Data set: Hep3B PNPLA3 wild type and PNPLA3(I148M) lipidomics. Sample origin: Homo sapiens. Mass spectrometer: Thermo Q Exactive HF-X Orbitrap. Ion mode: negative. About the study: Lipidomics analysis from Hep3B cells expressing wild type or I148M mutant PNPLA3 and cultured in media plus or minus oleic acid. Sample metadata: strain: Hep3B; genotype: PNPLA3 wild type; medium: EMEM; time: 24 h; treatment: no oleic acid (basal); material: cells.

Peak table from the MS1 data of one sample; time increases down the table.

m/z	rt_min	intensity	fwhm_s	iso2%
732.5457	11.93	8.0e4	16	-
527.4666	11.93	7.4e4	24	-
770.7209	11.95	1.9e5	8	-
481.3322	11.95	1.8e5	24	-
758.4016	11.95	1.6e5	8	-
770.4954	11.95	1.1e5	10	-
848.4859	11.95	8.8e4	6	-
297.1530	11.95	8.5e4	54	-
1223.7628	11.95	6.5e4	5	-
1634.1266	11.95	6.4e4	4	-
312.1720	11.95	5.6e4	4	-
1530.0529	11.96	3.3e5	7	68
955.5531	11.96	3.3e5	8	-
764.1421	11.96	1.8e5	6	-
1653.0960	11.96	1.6e5	5	59
798.5295	11.96	1.4e5	10	-
901.5018	11.96	1.1e5	6	-
1671.1369	11.96	7.8e4	3	-
879.5140	11.96	7.3e4	10	-
1518.1340	11.96	7.2e4	9	-
757.5570	11.96	6.7e4	9	-
297.1621	11.97	9.7e4	16	-
1551.1117	11.97	9.2e4	8	-
302.8278	11.97	8.1e4	22	-
760.5495	11.97	7.7e4	21	-
1538.1138	11.97	6.9e4	17	-
672.4976	11.99	9.7e4	6	-
900.4989	12.00	2.0e5	10	-
731.6222	12.00	1.8e5	30	-
962.4693	12.00	9.1e4	7	-
241.9960	12.00	6.0e4	6	-
440.4190	12.00	5.7e4	33	-
868.5983	12.02	9.3e4	15	-
806.5550	12.02	5.7e4	14	-
796.5112	12.03	1.8e5	11	-
831.6485	12.03	8.0e4	12	-
836.5823	12.05	1.3e5	17	-
736.5505	12.05	1.1e5	16	-
311.2227	12.05	4.4e4	23	-
757.6469	12.06	2.8e5	10	-
729.4897	12.06	6.0e4	5	-
826.6350	12.08	1.5e5	9	-
848.5447	12.08	1.5e5	12	-
926.5355	12.08	9.5e4	17	-
608.5067	12.08	7.6e4	7	-
1524.0994	12.08	6.0e4	8	-
582.7572	12.08	5.7e4	3	-
867.5953	12.09	2.8e5	19	-
669.5510	12.09	1.4e5	8	-
715.6125	12.09	9.1e4	26	-
397.3686	12.09	7.5e4	21	-
698.5138	12.09	6.8e4	9	-
248.9726	12.10	2.2e5	32	-
584.5442	12.10	5.3e4	3	-
265.1478	12.10	4.0e4	15	-
888.4985	12.12	2.0e5	6	-
696.4880	12.12	1.9e5	7	-
882.4818	12.12	1.3e5	5	-
846.5282	12.12	1.3e5	11	-
1275.7941	12.12	1.1e5	9	-
788.5907	12.12	8.7e4	8	-
736.5849	12.12	8.5e4	21	-
876.4993	12.12	5.9e4	11	-
776.6001	12.12	4.6e4	11	-
668.5476	12.13	3.0e5	8	-
934.6474	12.13	1.2e5	9	-
737.6781	12.13	1.1e5	8	-
236.1051	12.13	9.1e4	23	-
742.6320	12.13	8.5e4	18	-
859.5897	12.13	7.5e4	12	-
1498.0812	12.13	7.4e4	13	-
474.2860	12.13	6.4e4	14	-
297.2434	12.13	5.6e4	17	-
621.5218	12.13	5.6e4	7	-
229.1442	12.13	5.4e4	17	-
523.5094	12.13	5.2e4	20	-
499.4356	12.13	4.8e4	22	-
295.2276	12.13	3.8e4	16	-
1122.7155	12.15	1.9e5	8	-
226.9655	12.15	6.5e4	23	-
672.4973	12.15	6.1e4	7	-
211.0972	12.15	4.7e4	19	-
990.5651	12.15	4.6e4	18	-
735.5809	12.16	1.6e5	26	-
570.5101	12.16	1.6e5	6	-
482.3356	12.16	6.2e4	26	-
1567.0768	12.16	5.8e4	4	-
871.5521	12.16	5.3e4	11	-
1558.1031	12.16	4.7e4	8	-
638.4983	12.18	1.2e5	6	-
805.6656	12.18	9.6e4	10	-
762.5994	12.19	2.2e5	18	-
484.9998	12.19	7.8e4	25	-
850.5020	12.19	6.7e4	3	-
805.8356	12.19	5.8e4	11	-
304.9140	12.19	4.8e4	19	-
845.5340	12.19	4.3e4	10	-
1580.0851	12.19	3.9e4	4	-
880.5320	12.21	2.5e5	11	16
875.5663	12.21	2.1e5	12	-
896.4999	12.21	1.8e5	10	15
778.6370	12.21	1.3e5	18	-
719.5864	12.21	9.9e4	18	-
964.4855	12.21	9.3e4	9	-
725.5131	12.21	7.0e4	8	-
812.1263	12.21	5.8e4	10	-
860.5916	12.21	5.6e4	13	-
1626.0909	12.21	5.5e4	5	-
819.3388	12.21	5.4e4	10	-
812.9831	12.21	5.1e4	8	-
409.3110	12.21	4.9e4	9	-
219.8783	12.21	4.1e4	21	-
902.5146	12.22	2.2e5	13	28
970.5015	12.22	9.5e4	13	-
241.9960	12.22	8.5e4	11	-
236.9296	12.22	5.3e4	10	-
1596.1215	12.22	4.3e4	9	-
333.0951	12.22	4.0e4	15	-
596.5266	12.22	3.9e4	4	-
769.5723	12.24	1.5e5	18	-
215.1285	12.24	5.8e4	21	-
1410.8462	12.24	5.1e4	11	-
214.4220	12.24	4.2e4	6	-
216.8792	12.24	3.9e4	18	-
825.6342	12.25	2.7e5	13	12
226.9781	12.25	2.4e5	13	-
777.6345	12.25	2.3e5	25	-
299.9190	12.25	1.4e5	19	-
930.6231	12.25	7.8e4	17	-
384.9354	12.25	4.4e4	10	-
232.9864	12.25	4.3e4	12	-
948.5113	12.25	4.2e4	8	-
1032.4740	12.26	4.8e4	15	-
952.5516	12.26	4.4e4	12	-
207.0883	12.28	6.0e4	23	-
1249.7780	12.28	5.9e4	6	-
264.9343	12.28	5.8e4	13	-
971.5056	12.28	5.4e4	11	-
310.9309	12.28	5.1e4	15	-
645.1502	12.28	4.4e4	12	-
918.4869	12.28	4.2e4	4	-
242.9433	12.29	1.7e5	36	-
329.0324	12.29	1.1e5	13	-
271.0159	12.29	9.3e4	14	-
407.1687	12.29	6.4e4	23	-
1233.7842	12.29	4.6e4	5	-
867.5412	12.29	4.3e4	4	-
212.9788	12.31	2.5e5	75	-
764.5488	12.31	1.7e5	9	-
1275.7964	12.31	4.0e4	5	-
687.4969	12.32	1.1e5	13	-
960.6634	12.32	7.0e4	6	-
795.5855	12.32	6.8e4	20	-
910.5781	12.32	6.1e4	9	-
690.5080	12.32	4.7e4	6	-
378.9184	12.32	4.1e4	11	-
242.9946	12.32	3.7e4	5	-
755.5431	12.34	3.1e5	10	17
300.0964	12.34	8.7e4	16	-
698.5135	12.34	7.7e4	7	-
958.5343	12.34	4.9e4	11	-
724.5298	12.35	1.2e5	7	-
1026.5238	12.35	4.0e4	6	-
812.5813	12.37	3.0e5	10	-
439.4156	12.37	1.6e5	59	-
468.4503	12.37	4.8e4	14	-
1207.7682	12.38	1.7e5	6	-
981.5698	12.40	1.0e5	3	-
598.4969	12.40	5.9e4	5	-
788.5811	12.40	5.6e4	6	-
243.1600	12.40	4.7e4	19	-
681.6149	12.40	3.9e4	5	-
946.5810	12.41	2.6e5	5	-
762.5665	12.41	2.1e5	9	-
562.5202	12.41	1.8e5	4	-
911.5745	12.41	9.5e4	6	-
905.5567	12.41	7.8e4	3	-
1509.1566	12.44	3.4e5	5	-
914.5350	12.44	2.7e5	5	-
1612.1512	12.44	2.0e5	4	107
249.9779	12.44	1.8e5	19	-
801.6143	12.44	1.8e5	4	-
785.9481	12.46	2.1e5	8	-
779.9539	12.46	1.6e5	4	-
467.4467	12.46	1.6e5	44	-
892.5405	12.46	1.5e5	4	-
1580.1090	12.47	1.7e5	5	-
1621.1261	12.47	1.7e5	4	-
1542.1508	12.49	2.6e5	6	-
883.6178	12.50	1.8e5	8	-
206.9722	12.50	1.4e5	31	-
1606.1258	12.52	2.5e5	10	-
1535.1724	12.52	2.4e5	9	-
1647.1376	12.52	1.6e5	6	-
804.7389	12.53	3.3e5	5	-
795.5536	12.55	3.4e5	16	-
201.3946	12.55	2.4e5	16	-
744.5937	12.55	2.0e5	10	-
201.4000	12.56	2.2e5	17	-
1576.1372	12.56	2.0e5	7	-
302.8276	12.56	1.7e5	14	-
805.9793	12.57	3.5e5	8	-
811.3155	12.57	2.4e5	10	-
837.5507	12.59	3.1e5	7	-
796.5484	12.59	2.5e5	13	-
807.5414	12.59	2.0e5	11	-
886.6107	12.60	2.7e5	8	-
809.5931	12.60	1.7e5	12	-
940.5505	12.62	3.4e5	25	-
804.4097	12.62	2.9e5	10	-
918.5553	12.62	2.7e5	16	-
1593.1771	12.63	2.9e5	13	-
888.5368	12.65	2.3e5	10	-
816.5747	12.66	2.5e5	12	-
941.5533	12.66	1.8e5	15	-
963.6273	12.67	2.6e5	10	-
1450.0854	12.67	2.1e5	13	-
652.5147	12.67	1.9e5	6	-
1658.1593	12.67	1.5e5	6	-
244.9854	12.67	1.1e5	20	-
774.5381	12.67	1.1e5	5	-
248.9730	12.69	1.7e5	20	-
1617.1837	12.69	1.5e5	14	-
1624.1462	12.69	1.3e5	8	-
830.5014	12.71	2.4e5	11	-
771.5739	12.72	2.7e5	21	-
649.5149	12.72	2.6e5	13	-
1451.0868	12.72	1.8e5	10	-
888.5771	12.73	2.3e5	4	-
716.8688	12.73	2.0e5	8	-
281.2492	12.73	9.3e4	10	-
1434.0528	12.75	3.3e5	7	38
1544.0859	12.75	2.0e5	10	-
824.5441	12.75	1.4e5	10	-
1233.7847	12.75	1.3e5	6	-
716.1634	12.76	2.2e5	7	-
805.1541	12.76	1.7e5	4	-
846.4810	12.78	2.5e5	10	-
1570.1031	12.78	1.5e5	8	-
852.4986	12.78	1.4e5	6	-
710.9674	12.79	1.7e5	10	-
722.1489	12.79	1.6e5	11	-
800.5487	12.81	1.6e5	5	-
743.5025	12.81	1.3e5	6	-
1487.0871	12.82	1.7e5	8	-
827.5658	12.82	1.3e5	15	-
650.5172	12.82	1.0e5	7	-
856.5307	12.82	1.0e5	9	-
582.5296	12.83	2.8e5	31	-
1615.1710	12.83	2.6e5	9	-
762.5309	12.83	1.9e5	5	-
760.5147	12.83	1.4e5	10	-
1075.8828	12.85	2.3e5	6	-
878.5132	12.85	2.2e5	3	-
804.1724	12.85	1.9e5	4	-
872.4989	12.85	1.8e5	9	-
249.9780	12.85	1.3e5	13	-
799.5508	12.85	1.3e5	4	-
1571.1066	12.85	1.2e5	6	-
1486.0800	12.86	2.5e5	10	-
866.5833	12.86	2.3e5	4	-
742.9192	12.86	1.6e5	4	-
1530.1371	12.86	1.2e5	9	-
1614.1669	12.88	2.4e5	9	-
242.9433	12.88	1.6e5	11	-
860.5449	12.89	2.2e5	7	-
818.5925	12.89	2.0e5	4	-
481.3324	12.89	1.5e5	9	-
1044.8584	12.91	2.3e5	11	-
710.6510	12.92	1.7e5	15	-
794.6323	12.92	1.6e5	15	-
1500.1006	12.94	3.3e5	11	-
704.5231	12.94	1.7e5	5	-
303.2328	12.97	2.9e5	5	-
302.8311	12.97	1.9e5	10	-
915.5929	12.98	2.1e5	10	-
701.5849	12.98	2.0e5	16	-
829.5367	12.98	1.8e5	9	-
818.5590	12.98	1.7e5	7	-
747.6172	12.99	3.0e5	18	-
765.2035	12.99	2.3e5	8	-
881.5285	13.01	3.1e5	10	-
1579.1436	13.01	2.4e5	10	-
731.6210	13.02	2.1e5	15	-
903.5164	13.04	3.1e5	12	-
791.5608	13.04	2.2e5	24	-
652.5129	13.04	1.9e5	4	-
473.2825	13.04	1.2e5	27	-
481.3324	13.05	1.8e5	18	-
827.5649	13.07	3.1e5	15	-
778.6196	13.07	1.3e5	10	-
719.5353	13.07	9.8e4	7	-
923.5832	13.08	1.5e5	10	-
221.1545	13.08	7.1e4	14	-
271.2280	13.08	6.1e4	11	-
206.9723	13.10	1.4e5	242	-
813.5495	13.10	1.4e5	24	-
1327.8103	13.10	1.3e5	14	-
425.4002	13.10	1.2e5	40	-
928.5327	13.10	9.7e4	4	-
866.5835	13.10	9.3e4	13	-
1616.1821	13.10	6.4e4	17	-
440.4192	13.10	6.4e4	52	-
797.9659	13.10	5.5e4	16	-
201.1489	13.10	4.5e4	7	-
874.5708	13.11	1.4e5	18	-
704.5232	13.11	1.4e5	12	-
970.5030	13.11	8.5e4	7	-
845.5999	13.11	5.8e4	4	-
777.6122	13.13	3.2e5	14	-
649.5141	13.13	1.7e5	25	-
934.5348	13.13	1.2e5	15	-
1590.1669	13.13	8.9e4	14	-
888.5391	13.13	5.2e4	5	-
227.0922	13.13	5.2e4	5	-
581.1381	13.13	4.8e4	4	-
779.6215	13.13	4.5e4	4	-
850.5600	13.14	6.8e4	12	-
761.5168	13.14	5.8e4	4	-
829.5816	13.16	1.5e5	31	-
924.5920	13.16	1.2e5	18	-
834.6024	13.16	1.1e5	18	-
1532.0744	13.16	5.8e4	7	-
822.5662	13.16	5.7e4	10	-
1617.1854	13.16	5.7e4	11	-
299.2592	13.16	5.0e4	4	-
329.2332	13.16	5.0e4	11	-
1030.8772	13.16	4.9e4	12	-
771.5730	13.17	1.8e5	18	-
846.5488	13.17	1.4e5	27	-
1565.1565	13.17	7.9e4	14	-
736.5848	13.17	7.7e4	23	-
1597.1206	13.17	5.4e4	11	-
983.8137	13.18	6.7e4	8	-
269.2123	13.18	4.2e4	37	-
214.4128	13.20	1.3e5	13	-
1510.0838	13.20	1.2e5	8	75
826.5018	13.20	1.1e5	7	-
1508.0675	13.20	9.6e4	4	-
827.5176	13.20	4.9e4	8	-
1476.0984	13.20	4.8e4	4	-
872.4979	13.22	3.1e5	9	17
1486.0842	13.22	2.5e5	5	47
843.5422	13.22	2.4e5	12	-
1529.1343	13.22	2.3e5	9	-
1379.8420	13.22	2.0e5	7	50
1502.1169	13.22	1.6e5	9	60
742.9222	13.22	1.2e5	4	-
742.1811	13.22	1.2e5	5	-
830.6852	13.22	1.1e5	17	-
748.5103	13.22	5.4e4	7	-
841.6277	13.22	4.7e4	12	-
924.5096	13.22	3.8e4	10	-
748.4707	13.23	1.3e5	7	-
736.6804	13.23	1.2e5	7	-
214.4175	13.23	1.1e5	12	-
732.5502	13.23	1.0e5	16	-
737.6711	13.23	6.8e4	11	-
944.5732	13.23	6.5e4	14	-
749.4874	13.23	6.4e4	6	-
1014.4881	13.23	5.1e4	12	-
837.6132	13.23	5.1e4	18	-
1192.7567	13.24	2.1e5	5	20
856.5277	13.24	1.5e5	16	-
960.5514	13.24	1.3e5	19	-
1034.5536	13.24	7.8e4	21	-
715.6131	13.24	7.8e4	24	-
1008.4739	13.24	7.3e4	11	-
765.5272	13.24	6.3e4	11	-
827.5069	13.24	6.0e4	7	-
743.1748	13.24	5.9e4	8	-
1570.1066	13.24	5.4e4	7	-
823.6588	13.24	5.2e4	13	-
830.1607	13.24	5.1e4	8	-
1002.5207	13.24	5.0e4	15	-
302.8281	13.24	4.7e4	7	-
484.4452	13.24	4.4e4	10	-
854.5435	13.24	4.3e4	11	-
894.4907	13.24	4.1e4	9	-
1480.8890	13.26	3.1e5	7	39
815.6047	13.26	2.2e5	18	-
853.6442	13.26	1.9e5	17	25
940.4863	13.26	1.5e5	9	-
946.5006	13.26	1.1e5	11	-
764.5222	13.26	6.4e4	12	-
757.6470	13.26	4.8e4	6	-
207.6483	13.26	4.7e4	17	-
839.6055	13.26	3.8e4	19	-
795.6348	13.27	9.9e4	14	-
1221.7852	13.27	5.2e4	8	-
751.5356	13.27	5.2e4	22	-
869.5618	13.27	4.9e4	11	-
761.5172	13.27	4.9e4	21	-
474.2862	13.27	3.7e4	14	-
915.5984	13.29	1.7e5	8	-
859.5847	13.29	4.4e4	15	-
820.5636	13.29	4.3e4	10	-
315.2539	13.29	4.1e4	30	-
940.5504	13.30	1.4e5	27	-
966.5665	13.32	1.6e5	24	-
